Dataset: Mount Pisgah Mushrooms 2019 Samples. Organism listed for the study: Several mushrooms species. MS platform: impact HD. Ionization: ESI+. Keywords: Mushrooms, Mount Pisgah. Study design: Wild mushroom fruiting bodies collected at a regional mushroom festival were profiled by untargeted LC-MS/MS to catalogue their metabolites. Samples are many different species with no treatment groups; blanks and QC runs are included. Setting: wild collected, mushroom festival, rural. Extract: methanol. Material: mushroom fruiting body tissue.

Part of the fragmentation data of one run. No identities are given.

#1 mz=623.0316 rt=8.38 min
>50%: m/z 540.0038, 623.0329
20-50%: m/z 477.9835, 558.0216
5-20%: m/z 176.0470, 184.9613, 244.9214, 313.1131, 331.9547, 333.9456, 371.9640, 393.9659, 413.9754, 415.9674, 455.9881, 475.9903, 478.9751, 495.9923, 541.0039, 559.0162, 620.4326, 621.4127

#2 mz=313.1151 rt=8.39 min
>50%: m/z 209.0611, 313.1147
20-50%: m/z 213.0578
5-20%: m/z 176.0450, 184.9618, 214.0610
<5%: m/z 175.0118, 179.0117, 184.8710, 210.0650

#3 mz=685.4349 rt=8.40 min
>50%: m/z 685.4369
20-50%: m/z 683.4371
<5%: m/z 133.9951, 176.0431, 178.9935, 191.0115, 216.9031, 252.9525, 281.0821, 313.1106, 314.1212, 329.1522, 367.1261, 399.1586, 407.1256, 427.1509, 453.1689, 460.1975, 539.2068, 683.5060, 683.5510, 683.6126

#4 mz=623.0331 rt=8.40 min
>50%: m/z 540.0026, 623.0302
20-50%: m/z 455.9817, 477.9871, 558.0157
5-20%: m/z 125.9671, 176.0497, 184.9597, 192.9972, 209.0580, 313.1220, 331.9403, 367.1290, 393.9602, 413.9732, 415.9675, 457.9813, 475.9909, 478.9809, 495.9933, 541.0054, 619.4409

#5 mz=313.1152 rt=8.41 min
>50%: m/z 209.0608, 313.1141
20-50%: m/z 213.0558
5-20%: m/z 176.0486, 184.9632, 210.0660
<5%: m/z 179.0103, 269.0843, 269.2953, 311.1770

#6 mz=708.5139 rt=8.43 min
>50%: m/z 495.2633, 551.3260, 607.3885, 663.4543
20-50%: m/z 496.2664, 552.3275, 608.3933, 664.4584
5-20%: m/z 439.1944, 497.2614, 553.3336, 609.3961, 665.4512, 705.5197, 708.5176
<5%: m/z 346.9599

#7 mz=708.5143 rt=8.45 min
>50%: m/z 495.2635, 551.3273, 607.3905, 608.3942, 663.4570
20-50%: m/z 496.2666, 552.3281, 664.4596
5-20%: m/z 176.0483, 439.1976, 497.2661, 553.3370, 609.3959, 665.4631, 708.5088
<5%: m/z 313.1209, 705.5013

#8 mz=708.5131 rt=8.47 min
>50%: m/z 495.2640, 551.3271, 607.3906, 663.4532
20-50%: m/z 496.2651, 552.3327, 608.3945, 664.4571
5-20%: m/z 439.1968, 497.2717, 553.3366, 609.3922, 665.4538

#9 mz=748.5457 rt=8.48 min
>50%: m/z 86.0679
5-20%: m/z 87.0729, 303.0717, 389.1108, 407.1255, 495.2624, 551.3266, 579.2043, 607.3925, 608.4024, 663.4492, 664.4647, 685.4328

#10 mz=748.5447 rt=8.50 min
>50%: m/z 86.0681
5-20%: m/z 87.0722, 495.2607, 551.3303, 607.3937, 608.3871, 663.4532, 664.4477, 685.4393
<5%: m/z 748.5473

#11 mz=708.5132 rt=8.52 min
>50%: m/z 495.2634, 551.3271, 607.3898, 663.4538
20-50%: m/z 496.2658, 552.3297, 608.3943, 664.4560
5-20%: m/z 439.2010, 553.3335, 609.3939, 665.4594
<5%: m/z 497.2710

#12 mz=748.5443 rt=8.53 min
>50%: m/z 86.0679
20-50%: m/z 551.3265
5-20%: m/z 87.0700, 184.9587, 217.0271, 389.1106, 407.1220, 437.1855, 493.1561, 495.2553, 496.2743, 607.3919, 663.4547, 685.4395, 686.4372
<5%: m/z 193.0272, 475.1546, 561.1948

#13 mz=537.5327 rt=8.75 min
>50%: m/z 282.2670
20-50%: m/z 283.2701, 299.2943
5-20%: m/z 281.2853

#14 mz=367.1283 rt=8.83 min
>50%: m/z 367.1273
20-50%: m/z 195.0462, 281.0857
5-20%: m/z 80.9177, 162.0292, 176.0442, 184.9573, 196.0488, 365.1594
<5%: m/z 90.9504, 282.0917

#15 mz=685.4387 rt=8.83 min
>50%: m/z 683.4375, 685.4395
5-20%: m/z 133.9962, 162.0281, 176.0472, 367.1314, 683.6230
<5%: m/z 90.9465, 162.9729, 184.9621, 191.0091, 193.0708, 252.9547, 253.0870, 267.1089, 281.0824, 313.1154, 338.0461, 344.2256, 399.1532, 427.1541, 453.1743

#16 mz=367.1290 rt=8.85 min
>50%: m/z 367.1279
20-50%: m/z 195.0441, 281.0871
5-20%: m/z 162.0282, 176.0448, 184.9608, 282.0896
<5%: m/z 163.0220, 179.0486, 186.9729, 237.0961, 365.1735

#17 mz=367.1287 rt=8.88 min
>50%: m/z 281.0878, 367.1287
20-50%: m/z 195.0464
5-20%: m/z 160.0191, 162.0286, 176.0460, 184.9615, 196.0509, 282.0882
<5%: m/z 123.0163, 173.0369, 175.0109, 223.0784, 250.9665, 309.1207, 365.1546

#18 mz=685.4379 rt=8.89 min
>50%: m/z 683.4344, 685.4385
5-20%: m/z 162.0305, 176.0453, 197.0597, 313.1204
<5%: m/z 184.9602, 226.9354, 265.9473, 281.0900, 295.9990, 399.1512, 453.1667, 682.2958

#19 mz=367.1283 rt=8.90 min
>50%: m/z 281.0883, 367.1278
20-50%: m/z 195.0467
5-20%: m/z 161.9916, 162.0289, 176.0444, 184.9596, 231.0830
<5%: m/z 133.9951, 162.9780, 282.0925, 283.0882, 324.3495

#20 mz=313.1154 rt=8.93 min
>50%: m/z 209.0613, 313.1148
20-50%: m/z 176.0464, 213.0581
5-20%: m/z 107.9414, 184.9632, 210.0655
<5%: m/z 133.9975, 175.0128, 253.1286, 269.2919, 311.1739

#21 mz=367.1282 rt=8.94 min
>50%: m/z 281.0887, 367.1287
20-50%: m/z 195.0453
5-20%: m/z 162.0271, 184.9591, 282.0922, 365.1921
<5%: m/z 130.9831, 321.1408

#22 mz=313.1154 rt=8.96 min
>50%: m/z 209.0602, 313.1161
20-50%: m/z 176.0467, 184.9601, 213.0573
5-20%: m/z 127.0113, 210.0621
<5%: m/z 162.0262, 268.2872

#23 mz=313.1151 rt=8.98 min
>50%: m/z 209.0613, 313.1144
20-50%: m/z 184.9606, 213.0563
5-20%: m/z 127.0089, 175.0411, 176.0451, 179.0089, 210.0662
<5%: m/z 162.0265, 177.0095, 177.0506, 214.0617, 311.1349

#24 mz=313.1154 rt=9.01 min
>50%: m/z 313.1153
20-50%: m/z 209.0622, 213.0562
5-20%: m/z 176.0483, 184.9607, 189.1036, 210.0639
<5%: m/z 127.0176, 177.0475, 179.0109

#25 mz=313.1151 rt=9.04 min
>50%: m/z 313.1136
20-50%: m/z 184.9618, 209.0607, 213.0565
5-20%: m/z 176.0439, 214.0592
<5%: m/z 192.9885, 269.2891, 271.1384

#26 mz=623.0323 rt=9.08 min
>50%: m/z 540.0038, 623.0312
20-50%: m/z 477.9861, 558.0114
5-20%: m/z 176.0481, 191.0108, 226.9340, 333.9422, 393.9651, 413.9681, 415.9598, 455.9814, 457.9719, 475.9865, 541.0047, 620.4427, 621.4066
<5%: m/z 252.9522, 287.9390, 331.9430, 353.9465, 395.9553

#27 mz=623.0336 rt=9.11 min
>50%: m/z 540.0040, 623.0319
20-50%: m/z 477.9866, 558.0150
5-20%: m/z 184.9627, 331.9439, 351.9488, 391.9646, 393.9663, 413.9694, 415.9661, 455.9834, 457.9789, 475.9879, 541.0038
<5%: m/z 176.0459, 216.9085, 226.9361, 274.9144, 290.9212, 291.9283, 349.9579

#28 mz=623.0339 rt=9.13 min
>50%: m/z 540.0049, 623.0302
20-50%: m/z 393.9621, 477.9866, 558.0167
5-20%: m/z 125.9658, 176.0470, 216.9071, 329.9477, 331.9461, 333.9391, 351.9542, 413.9727, 415.9703, 455.9815, 457.9778, 475.9952, 541.0103, 620.4413
<5%: m/z 184.9611, 291.9298, 353.9390

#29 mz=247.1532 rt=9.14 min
>50%: m/z 124.0631
20-50%: m/z 148.0636
5-20%: m/z 107.0340, 125.0680, 245.1167

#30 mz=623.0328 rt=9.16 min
>50%: m/z 540.0052, 623.0319
20-50%: m/z 475.9883, 477.9846, 558.0155
5-20%: m/z 158.9435, 216.9053, 226.9366, 289.9325, 291.9265, 311.9352, 331.9428, 351.9493, 353.9428, 393.9641, 413.9700, 415.9662, 455.9821
<5%: m/z 184.9610, 287.9354, 309.9399, 416.9478

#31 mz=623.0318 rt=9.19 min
>50%: m/z 540.0043, 623.0308
20-50%: m/z 393.9633, 477.9859, 558.0118
5-20%: m/z 158.9424, 216.9067, 226.9346, 291.9273, 413.9737, 415.9660, 455.9827, 475.9908, 541.0032
<5%: m/z 269.9255, 289.9340, 331.9425, 351.9554, 353.9467, 395.9549, 478.9823

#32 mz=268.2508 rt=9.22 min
>50%: m/z 226.2377
20-50%: m/z 268.2495
5-20%: m/z 69.0391, 83.0562, 97.0740, 109.0755, 186.2044, 224.2210, 227.2383
<5%: m/z 133.9948, 156.1519, 174.0801

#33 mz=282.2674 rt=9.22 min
>50%: m/z 240.2541
20-50%: m/z 282.2653
5-20%: m/z 83.0575, 95.0561, 97.0741, 98.0710, 109.0745, 156.1531, 184.1885, 238.2413, 241.2551, 280.0972

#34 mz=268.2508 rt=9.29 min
>50%: m/z 226.2373
5-20%: m/z 69.0373, 83.0584, 97.0732, 136.0406, 186.2053, 224.2234, 227.2373, 268.2484
<5%: m/z 71.0537, 142.1386, 172.1500

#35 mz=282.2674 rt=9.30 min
>50%: m/z 240.2533
20-50%: m/z 282.2662
5-20%: m/z 83.0546, 109.0765, 210.8695, 215.8698, 228.8741, 238.2378, 241.2585
<5%: m/z 100.0841, 111.0938

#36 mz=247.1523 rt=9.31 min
>50%: m/z 124.0625
20-50%: m/z 148.0653
5-20%: m/z 107.0346, 165.0933
<5%: m/z 125.0651

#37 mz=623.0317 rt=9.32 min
>50%: m/z 540.0031, 623.0313
20-50%: m/z 477.9858, 558.0157
5-20%: m/z 331.9426, 351.9535, 393.9633, 413.9719, 415.9666, 455.9829, 475.9904, 541.0076
<5%: m/z 353.9490

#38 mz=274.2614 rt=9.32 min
>50%: m/z 274.2614
5-20%: m/z 88.0486, 106.0596, 256.2498
<5%: m/z 89.0533, 218.8491, 233.8844, 254.2307

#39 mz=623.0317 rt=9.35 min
>50%: m/z 540.0039, 623.0317
20-50%: m/z 477.9860, 558.0169
5-20%: m/z 331.9456, 351.9514, 393.9637, 413.9713, 415.9666, 455.9857, 457.9808, 475.9870, 541.0059
<5%: m/z 269.9248, 289.9316

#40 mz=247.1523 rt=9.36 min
>50%: m/z 124.0622
20-50%: m/z 135.9464, 148.0646
5-20%: m/z 116.8541, 116.9459, 117.9387, 118.9470, 120.9448, 125.0660, 133.9519, 137.9494, 138.9583, 145.9435, 146.9601, 164.9384, 165.0911, 212.8644
<5%: m/z 128.9423, 134.9518, 153.9566, 189.0932, 190.0821

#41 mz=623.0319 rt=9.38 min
>50%: m/z 540.0040, 623.0316
20-50%: m/z 477.9843, 558.0148
5-20%: m/z 331.9462, 351.9524, 393.9634, 413.9708, 415.9665, 455.9814, 457.9781, 475.9903, 541.0060
<5%: m/z 269.9233, 289.9310, 478.9771

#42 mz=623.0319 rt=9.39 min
>50%: m/z 540.0041, 623.0312
20-50%: m/z 477.9859, 558.0135
5-20%: m/z 331.9437, 353.9471, 393.9637, 413.9701, 415.9678, 455.9840, 475.9897, 541.0062
<5%: m/z 289.9337, 291.9279, 333.9378, 351.9525, 373.9543, 395.9585, 457.9795, 559.0165

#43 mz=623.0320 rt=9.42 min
>50%: m/z 540.0032, 623.0320
20-50%: m/z 393.9641, 455.9818, 475.9899, 477.9853, 558.0155
5-20%: m/z 125.9671, 269.9242, 289.9305, 331.9433, 351.9525, 413.9704, 415.9659, 457.9816, 541.0052
<5%: m/z 291.9273, 353.9465, 373.9560, 395.9576, 478.9796, 559.0190

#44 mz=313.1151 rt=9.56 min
>50%: m/z 156.8680, 174.8802, 192.8929
20-50%: m/z 84.9310, 186.8801, 202.8768, 209.0623, 213.0586, 230.8741, 248.8848, 313.1139
5-20%: m/z 146.8819, 158.9074, 172.8837, 210.9042, 220.8860, 266.8994
<5%: m/z 128.8689, 208.9073, 214.0595, 214.9036, 284.9110

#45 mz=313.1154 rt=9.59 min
>50%: m/z 84.9309, 156.8685, 174.8807, 192.8922, 313.1143
20-50%: m/z 186.8806, 202.8776, 209.0628, 210.9040, 213.0574, 230.8721, 238.8994, 248.8841
5-20%: m/z 128.8697, 140.8926, 146.8790, 158.9093, 214.9004, 220.8918, 231.8741, 250.9212, 266.9036

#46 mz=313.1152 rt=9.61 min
>50%: m/z 156.8684, 174.8799, 313.1139
20-50%: m/z 84.9308, 192.8923, 202.8786, 209.0627, 210.9034, 213.0574, 230.8744, 266.8994
5-20%: m/z 102.9445, 158.9074, 175.8823, 182.9935, 186.8830, 220.8905, 228.9151, 230.1295, 238.8997, 245.0531, 248.8848

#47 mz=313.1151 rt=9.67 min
>50%: m/z 156.8677, 174.8796, 209.0615, 313.1153
20-50%: m/z 84.9313, 192.8924, 213.0589, 220.8898, 230.8741, 248.8854
5-20%: m/z 115.9538, 186.8833, 190.9015, 200.8808, 202.8757, 210.0617, 210.9028, 214.9084, 230.1230, 232.9083, 266.9003, 284.9052

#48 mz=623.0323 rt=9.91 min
>50%: m/z 540.0038, 623.0324
20-50%: m/z 393.9648, 477.9855, 558.0152
5-20%: m/z 289.9319, 331.9441, 351.9519, 353.9469, 413.9712, 415.9666, 455.9825, 475.9900, 541.0063
<5%: m/z 269.9248, 287.9363, 291.9267, 395.9633, 457.9832

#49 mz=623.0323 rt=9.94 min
>50%: m/z 540.0039, 623.0328
20-50%: m/z 475.9911, 477.9863, 558.0161
5-20%: m/z 289.9309, 331.9441, 351.9514, 393.9634, 413.9719, 415.9661, 455.9833, 457.9792, 541.0079
<5%: m/z 373.9551, 478.9787

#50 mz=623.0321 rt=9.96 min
>50%: m/z 540.0038, 623.0317
20-50%: m/z 393.9632, 455.9826, 475.9907, 477.9858, 558.0145
5-20%: m/z 289.9321, 331.9453, 351.9507, 413.9709, 415.9660, 457.9815, 541.0068
<5%: m/z 269.9240, 287.9357, 291.9263, 373.9561

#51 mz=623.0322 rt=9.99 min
>50%: m/z 540.0047, 623.0317
20-50%: m/z 477.9848, 558.0149
5-20%: m/z 289.9317, 331.9440, 351.9506, 393.9629, 413.9713, 415.9673, 455.9824, 457.9788, 475.9897, 541.0066
<5%: m/z 290.9147, 291.9279, 353.9459, 478.9835

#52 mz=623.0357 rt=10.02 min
>50%: m/z 540.0067, 623.0356
20-50%: m/z 477.9886, 558.0193
5-20%: m/z 331.9458, 351.9550, 393.9669, 395.9636, 413.9727, 415.9689, 455.9860, 457.9807, 475.9926, 541.0084
<5%: m/z 289.9334, 478.9841
